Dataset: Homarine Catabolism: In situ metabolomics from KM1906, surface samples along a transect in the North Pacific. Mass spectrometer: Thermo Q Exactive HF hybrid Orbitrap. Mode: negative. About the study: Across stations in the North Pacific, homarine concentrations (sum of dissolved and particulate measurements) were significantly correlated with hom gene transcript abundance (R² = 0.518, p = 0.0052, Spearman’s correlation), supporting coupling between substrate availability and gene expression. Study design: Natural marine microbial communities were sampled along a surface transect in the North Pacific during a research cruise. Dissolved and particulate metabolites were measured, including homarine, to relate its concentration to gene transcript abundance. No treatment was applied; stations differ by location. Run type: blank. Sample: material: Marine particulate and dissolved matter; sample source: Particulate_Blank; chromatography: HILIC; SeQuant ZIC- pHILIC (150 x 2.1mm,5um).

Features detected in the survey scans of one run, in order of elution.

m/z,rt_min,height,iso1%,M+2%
215.009,0.30,1.7e5,-,-
61.017,0.31,2.1e5,-,-
227.157,0.31,1.2e5,-,-
195.905,0.31,1.2e5,-,-
82.960,0.31,7.8e4,-,-
212.131,0.36,2.1e5,-,-
258.921,0.36,2.0e5,-,-
61.998,0.36,1.4e5,-,-
61.115,0.36,1.4e5,-,-
241.218,0.36,7.6e4,-,-
283.630,0.36,6.6e4,-,-
221.154,0.39,8.1e4,-,-
143.070,0.39,7.5e4,-,-
171.102,0.39,6.3e4,-,-
61.017,0.41,3.6e5,-,-
212.235,0.41,2.6e5,-,-
227.153,0.41,1.2e5,-,-
140.965,0.42,7.5e4,-,-
61.001,0.44,1.5e5,-,-
238.127,0.46,1.1e5,-,-
215.083,0.46,7.9e4,-,-
211.067,0.46,5.8e4,-,-
123.986,0.46,4.9e4,-,-
158.126,0.47,6.3e4,-,-
114.935,0.50,2.0e5,-,-
283.630,0.50,5.8e4,-,-
82.040,0.52,2.7e5,-,-
65.013,0.52,2.0e5,-,-
68.013,0.52,2.0e5,-,-
65.997,0.52,1.8e5,-,-
86.024,0.52,1.7e5,-,-
81.045,0.52,1.2e5,-,-
171.066,0.52,1.0e5,-,-
110.035,0.52,9.8e4,-,-
99.019,0.52,7.5e4,-,-
61.115,0.53,1.4e5,-,-
227.147,0.53,9.4e4,-,-
136.947,0.56,1.3e5,-,-
339.904,0.56,9.2e4,-,-
219.175,0.56,5.7e4,-,-
114.019,0.61,9.8e4,-,-
87.008,0.61,6.4e4,-,-
326.188,0.63,5.4e4,-,-
132.056,0.64,2.8e5,-,-
109.941,0.64,2.5e5,-,-
105.045,0.64,2.0e5,-,-
92.024,0.64,1.6e5,-,-
145.051,0.64,1.2e5,-,-
107.043,0.64,9.0e4,-,-
171.102,0.64,6.3e4,-,-
185.010,0.64,5.9e4,-,-
93.044,0.66,4.9e4,-,-
337.331,0.67,7.2e4,-,-
474.286,0.67,5.7e4,-,-
298.914,0.67,5.3e4,-,-
114.935,0.69,2.0e5,-,-
143.070,0.71,6.0e4,-,-
201.113,0.72,7.1e4,-,-
312.172,0.72,5.7e4,-,-
117.055,0.72,4.8e4,-,-
82.960,0.72,3.8e4,-,-
74.993,0.74,3.0e5,-,-
206.163,0.74,1.0e5,-,-
227.140,0.74,9.0e4,-,-
98.955,0.74,4.4e4,-,-
157.086,0.74,4.3e4,-,-
241.217,0.75,8.9e4,-,-
122.966,0.75,6.8e4,-,-
257.925,0.75,4.4e4,-,-
170.996,0.78,9.4e4,-,-
265.148,0.78,6.6e4,-,-
185.154,0.80,5.8e4,-,-
94.029,0.80,4.4e4,-,-
249.970,0.81,1.5e5,-,-
184.937,0.83,6.4e4,-,-
227.057,0.84,7.2e4,-,-
61.036,0.84,5.2e4,-,-
134.972,0.84,4.3e4,-,-
114.935,0.86,1.9e5,-,-
157.999,0.86,5.6e4,-,-
82.040,0.89,3.1e5,-,-
91.029,0.89,2.7e5,-,-
65.013,0.89,2.4e5,-,-
300.980,0.89,1.4e5,-,-
82.029,0.89,1.0e5,-,-
111.055,0.89,9.9e4,-,-
95.024,0.89,9.7e4,-,-
471.943,0.89,9.7e4,-,-
118.040,0.89,9.6e4,-,-
105.045,0.89,8.9e4,-,-
171.066,0.89,8.8e4,-,-
98.955,0.89,6.2e4,-,-
283.630,0.89,5.6e4,-,-
74.993,0.91,2.8e5,-,-
107.035,0.92,3.7e5,-,-
61.001,0.92,2.0e5,-,-
121.051,0.92,1.5e5,-,-
134.035,0.92,1.1e5,-,-
215.082,0.92,6.9e4,-,-
211.911,0.94,2.1e5,-,-
265.157,0.94,6.2e4,-,-
276.932,0.94,5.9e4,-,-
188.092,0.94,5.3e4,-,-
185.010,0.94,4.0e4,-,-
201.112,0.95,7.1e4,-,-
312.172,0.95,5.4e4,-,-
123.901,0.99,5.6e4,-,-
165.040,0.99,4.1e4,-,-
227.134,1.00,9.0e4,-,-
111.019,1.00,6.8e4,-,-
138.940,1.02,5.6e4,-,-
138.943,1.02,4.9e4,-,-
143.070,1.02,4.5e4,-,-
212.133,1.03,1.1e5,-,-
123.950,1.03,4.9e4,-,-
339.904,1.05,1.2e5,-,-
103.039,1.05,4.6e4,-,-
155.946,1.06,6.8e4,-,-
123.929,1.06,3.8e4,-,-
265.148,1.08,8.1e4,-,-
257.239,1.08,5.2e4,-,-
72.008,1.08,5.0e4,-,-
253.217,1.09,6.1e4,-,-
124.020,1.09,4.1e4,-,-
114.935,1.11,2.0e5,-,-
211.911,1.11,1.5e5,-,-
61.001,1.14,2.3e5,-,-
151.039,1.14,5.5e4,-,-
145.051,1.14,5.2e4,-,-
276.932,1.15,6.2e4,-,-
130.040,1.15,4.1e4,-,-
74.993,1.17,3.2e5,-,-
120.056,1.17,7.6e4,-,-
76.990,1.17,6.1e4,-,-
122.966,1.17,5.7e4,-,-
96.969,1.17,3.5e4,-,-
168.049,1.19,1.1e5,-,-
114.935,1.20,2.1e5,-,-
473.283,1.22,2.4e5,-,-
312.172,1.22,4.7e4,-,-
140.965,1.23,8.5e4,-,-
298.914,1.23,7.1e4,-,-
91.980,1.25,4.5e4,-,-
212.132,1.26,1.5e5,-,-
93.018,1.26,9.0e4,-,-
146.024,1.28,7.5e4,-,-
269.249,1.28,6.4e4,-,-
215.083,1.28,6.4e4,-,-
212.016,1.29,1.6e5,-,-
95.024,1.29,8.2e4,-,-
65.013,1.29,8.2e4,-,-
283.638,1.29,8.2e4,-,-
100.039,1.29,5.4e4,-,-
146.097,1.29,4.6e4,-,-
158.016,1.31,6.7e4,-,-
288.909,1.31,6.6e4,-,-
112.998,1.32,1.0e5,-,-
238.127,1.32,8.6e4,-,-
87.008,1.32,8.1e4,-,-
155.946,1.32,7.3e4,-,-
63.961,1.32,7.1e4,-,-
123.901,1.32,6.5e4,-,-
61.017,1.34,3.8e5,-,-
211.912,1.34,3.8e5,-,-
61.017,1.34,2.3e5,-,-
212.235,1.34,2.1e5,-,-
212.241,1.34,1.4e5,-,-
227.128,1.34,1.4e5,-,-
300.979,1.34,8.8e4,-,-
117.928,1.34,8.0e4,-,-
111.936,1.35,1.1e5,-,-
61.001,1.37,2.8e5,-,-
212.131,1.37,1.7e5,-,-
292.891,1.37,9.0e4,-,-
93.018,1.37,8.4e4,-,-
109.040,1.39,2.3e5,-,-
297.153,1.39,1.8e5,-,-
68.013,1.39,1.3e5,-,-
82.029,1.39,1.3e5,-,-
136.051,1.39,1.1e5,-,-
120.056,1.39,9.7e4,-,-
254.013,1.39,5.3e4,-,-
107.035,1.40,2.8e5,-,-
82.040,1.40,2.4e5,-,-
114.935,1.40,2.4e5,-,-
91.029,1.40,2.3e5,-,-
212.017,1.40,1.8e5,-,-
339.200,1.40,1.5e5,-,-
65.997,1.40,1.2e5,-,-
92.024,1.40,1.2e5,-,-
163.062,1.40,1.1e5,-,-
145.051,1.40,8.0e4,-,-
121.051,1.40,7.3e4,-,-
111.019,1.40,7.0e4,-,-
312.172,1.42,9.2e4,-,-
118.040,1.42,8.3e4,-,-
171.102,1.42,6.3e4,-,-
61.001,1.43,2.2e5,-,-
124.026,1.43,4.5e4,-,-
78.966,1.45,2.0e5,-,-
241.217,1.45,8.2e4,-,-
474.286,1.45,7.2e4,-,-
114.019,1.45,5.8e4,-,-
171.066,1.45,5.7e4,-,-
139.937,1.46,1.5e5,-,-
227.125,1.46,9.9e4,-,-
292.192,1.46,8.2e4,-,-
238.127,1.46,7.8e4,-,-
311.169,1.48,3.2e5,-,-
236.096,1.48,1.8e5,-,-
99.044,1.48,5.6e4,-,-
132.056,1.49,1.7e5,-,-
248.080,1.49,1.3e5,-,-
168.989,1.49,1.2e5,-,-
227.057,1.49,6.7e4,-,-
293.176,1.51,3.2e5,-,-
227.201,1.51,2.0e5,-,-
241.144,1.51,1.4e5,-,-
197.154,1.51,1.3e5,-,-
184.937,1.51,7.6e4,-,-
101.060,1.52,3.1e5,-,-
151.039,1.52,7.7e4,-,-
250.145,1.52,5.1e4,-,-
199.170,1.54,3.5e5,-,-
206.163,1.54,1.2e5,-,-
185.154,1.55,1.6e5,-,-
241.217,1.55,9.4e4,-,-
146.097,1.55,6.3e4,-,-
122.966,1.55,5.6e4,-,-
118.991,1.57,2.7e5,-,-
187.133,1.58,1.4e5,-,-
253.144,1.58,9.8e4,-,-
227.038,1.58,8.0e4,-,-
283.630,1.58,6.3e4,-,-
114.935,1.60,1.9e5,-,-
360.155,1.60,1.0e5,-,-
235.121,1.62,3.0e5,-,-
211.133,1.62,8.8e4,-,-
269.249,1.62,7.1e4,-,-
213.149,1.63,1.1e5,-,-
74.990,1.63,7.7e4,-,-
221.082,1.65,3.0e5,-,-
135.035,1.65,9.0e4,-,-
337.331,1.65,8.2e4,-,-
298.914,1.65,6.9e4,-,-
199.134,1.66,1.2e5,-,-
155.107,1.66,7.8e4,-,-
93.033,1.68,3.5e5,-,-
177.091,1.68,2.9e5,-,-
197.118,1.68,5.1e4,-,-
281.249,1.70,2.1e5,-,-
201.113,1.70,1.4e5,-,-
227.128,1.70,1.1e5,-,-
143.070,1.70,7.6e4,-,-
165.040,1.71,1.6e5,-,-
212.133,1.71,1.4e5,-,-
146.024,1.71,7.8e4,-,-
114.935,1.73,2.2e5,-,-
227.122,1.73,9.8e4,-,-
221.154,1.73,9.0e4,-,-
123.901,1.73,5.9e4,-,-
124.032,1.73,3.9e4,-,-
159.102,1.74,2.0e5,-,-
213.022,1.74,1.5e5,-,-
215.165,1.74,1.2e5,-,-
66.009,1.74,6.7e4,-,-
270.155,1.74,5.0e4,-,-
89.042,1.78,1.1e5,-,-
169.086,1.78,7.0e4,-,-
253.217,1.78,6.0e4,-,-
141.091,1.79,5.4e4,-,-
185.118,1.81,1.6e5,-,-
305.082,1.81,5.8e4,-,-
99.044,1.81,4.9e4,-,-
178.843,1.82,2.5e5,-,-
86.024,1.82,1.3e5,-,-
165.018,1.82,9.1e4,-,-
68.013,1.82,8.8e4,-,-
169.098,1.82,8.8e4,-,-
201.149,1.82,6.8e4,-,-
135.044,1.82,4.3e4,-,-
180.840,1.84,1.9e5,-,-
82.029,1.84,1.0e5,-,-
265.157,1.84,8.1e4,-,-
111.019,1.84,4.8e4,-,-
81.045,1.84,4.7e4,-,-
135.035,1.86,5.7e4,-,-
380.978,1.87,2.0e5,-,-
211.912,1.87,1.7e5,-,-
61.017,1.87,1.3e5,-,-
458.955,1.87,9.0e4,-,-
153.091,1.87,4.1e4,-,-
61.001,1.89,1.6e5,-,-
103.039,1.89,5.4e4,-,-
112.984,1.90,1.4e5,-,-
170.118,1.90,1.2e5,-,-
213.963,1.92,1.9e5,-,-
72.008,1.92,4.6e4,-,-
114.935,1.93,2.5e5,-,-
163.076,1.93,2.2e5,-,-
107.035,1.93,2.0e5,-,-
145.086,1.93,1.9e5,-,-
132.056,1.93,1.5e5,-,-
179.034,1.93,1.3e5,-,-
120.056,1.93,8.5e4,-,-
215.092,1.93,4.7e4,-,-
109.040,1.95,2.6e5,-,-
169.086,1.95,6.6e4,-,-
474.286,1.97,7.9e4,-,-
198.954,1.97,7.3e4,-,-
122.966,1.97,6.1e4,-,-
63.961,1.97,5.2e4,-,-
187.133,1.98,1.2e5,-,-
292.192,1.98,8.8e4,-,-
75.993,1.98,7.1e4,-,-
140.965,1.98,6.9e4,-,-
100.039,1.98,6.5e4,-,-
269.249,1.98,6.0e4,-,-
228.160,2.00,2.7e5,-,-
241.085,2.00,1.4e5,-,-
154.086,2.01,1.8e5,-,-
149.076,2.03,2.9e5,-,-
114.935,2.03,2.3e5,-,-
148.070,2.03,1.3e5,-,-
87.008,2.03,8.3e4,-,-
137.023,2.03,7.8e4,-,-
180.033,2.04,3.2e5,-,-
61.017,2.04,1.4e5,-,-
145.051,2.04,1.2e5,-,-
183.102,2.06,3.4e5,-,-
100.945,2.06,1.4e5,-,-
129.055,2.06,1.3e5,-,-
175.097,2.06,7.8e4,-,-
146.024,2.06,7.3e4,-,-
114.019,2.06,5.3e4,-,-
134.972,2.07,6.7e4,-,-
155.070,2.07,6.6e4,-,-
138.019,2.09,3.0e5,-,-
117.928,2.09,6.9e4,-,-
227.057,2.09,6.3e4,-,-
158.016,2.09,5.8e4,-,-
197.097,2.09,4.1e4,-,-
201.076,2.10,1.2e5,-,-
283.630,2.10,4.7e4,-,-
181.991,2.12,1.8e5,-,-
288.909,2.12,5.8e4,-,-
169.066,2.14,2.0e5,-,-
134.006,2.14,8.4e4,-,-
123.074,2.14,7.4e4,-,-
124.014,2.14,4.9e4,-,-
63.991,2.14,4.5e4,-,-
158.118,2.15,8.2e4,-,-
219.175,2.15,5.8e4,-,-
157.086,2.18,2.7e5,-,-
139.006,2.18,9.1e4,-,-
187.061,2.18,8.4e4,-,-
269.249,2.18,7.2e4,-,-
128.034,2.18,6.9e4,-,-
241.217,2.18,5.6e4,-,-
135.044,2.20,1.8e5,-,-
125.076,2.20,9.3e4,-,-
111.019,2.20,4.4e4,-,-
109.040,2.21,3.8e5,-,-
91.029,2.21,3.0e5,-,-
214.145,2.21,2.6e5,-,-
82.040,2.21,2.1e5,-,-
92.024,2.21,1.8e5,-,-
197.061,2.21,1.6e5,-,-
134.035,2.21,1.2e5,-,-
66.009,2.21,1.0e5,-,-
112.998,2.21,7.9e4,-,-
282.252,2.21,4.9e4,-,-
114.935,2.23,2.2e5,-,-
173.118,2.23,2.0e5,-,-
212.131,2.23,1.4e5,-,-
137.060,2.23,6.7e4,-,-
163.076,2.25,3.3e5,-,-
125.060,2.25,1.4e5,-,-
227.119,2.25,1.1e5,-,-
273.065,2.25,1.1e5,-,-
164.035,2.25,7.7e4,-,-
88.039,2.25,7.0e4,-,-
92.020,2.26,2.1e5,-,-
93.018,2.26,1.3e5,-,-
165.040,2.26,5.9e4,-,-
326.188,2.26,5.7e4,-,-
169.086,2.28,2.4e5,-,-
93.000,2.28,1.8e5,-,-
225.161,2.28,1.1e5,-,-
138.940,2.28,5.6e4,-,-
127.039,2.28,5.2e4,-,-
185.081,2.29,2.2e5,-,-
261.134,2.29,2.0e5,-,-
136.070,2.29,1.7e5,-,-
247.081,2.29,1.3e5,-,-
107.049,2.29,9.5e4,-,-
173.081,2.29,8.0e4,-,-
166.080,2.29,6.9e4,-,-
245.103,2.29,5.3e4,-,-
143.070,2.31,3.3e5,-,-
